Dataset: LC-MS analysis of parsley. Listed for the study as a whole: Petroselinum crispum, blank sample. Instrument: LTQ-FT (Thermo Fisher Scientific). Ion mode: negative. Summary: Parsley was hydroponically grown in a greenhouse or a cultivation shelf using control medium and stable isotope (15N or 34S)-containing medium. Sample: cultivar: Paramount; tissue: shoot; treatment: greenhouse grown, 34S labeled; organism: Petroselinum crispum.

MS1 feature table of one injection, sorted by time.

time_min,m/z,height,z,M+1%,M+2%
44.45,361.151,1.9e4,1,21,-
44.45,501.235,1.9e4,-,-,-
44.45,765.152,1.8e4,1,30,-
44.48,821.382,4.6e4,1,32,-
44.48,699.179,3.9e4,1,38,-
44.52,433.115,4.9e4,1,23,-
44.52,935.247,4.5e4,1,43,-
44.52,809.347,2.9e4,1,34,-
44.52,815.392,2.6e4,1,28,-
44.52,858.407,2.6e4,-,-,-
44.52,631.189,2.4e4,1,28,-
44.52,705.224,1.8e4,-,-,-
44.56,545.264,8.8e4,1,20,-
44.56,299.079,5.5e4,1,15,-
44.56,343.069,5.0e4,1,13,-
44.56,417.213,3.4e4,1,18,-
44.56,633.241,3.0e4,1,36,-
44.56,413.146,1.9e4,-,-,-
44.56,687.144,1.7e4,1,28,-
44.60,609.147,9.9e4,1,27,-
44.60,625.141,9.2e4,1,25,-
44.60,741.261,5.0e4,1,35,-
44.60,583.334,3.1e4,1,30,-
44.60,650.015,1.8e4,-,-,-
44.60,537.329,1.8e4,1,28,-
44.64,621.316,1.0e5,1,23,-
44.64,347.117,8.5e4,1,12,-
44.64,729.226,8.3e4,1,28,-
44.64,665.136,6.7e4,1,25,-
44.64,467.120,3.4e4,1,20,-
44.64,635.126,3.1e4,1,29,-
44.64,621.147,2.9e4,1,26,-
44.64,857.200,2.9e4,1,36,-
44.64,673.236,2.7e4,1,40,26
44.64,537.126,2.5e4,1,22,-
44.64,1069.306,2.3e4,1,44,-
44.64,485.167,2.2e4,1,25,-
44.64,421.115,1.8e4,-,-,-
44.64,801.320,1.8e4,1,44,-
44.64,713.361,1.7e4,1,26,-
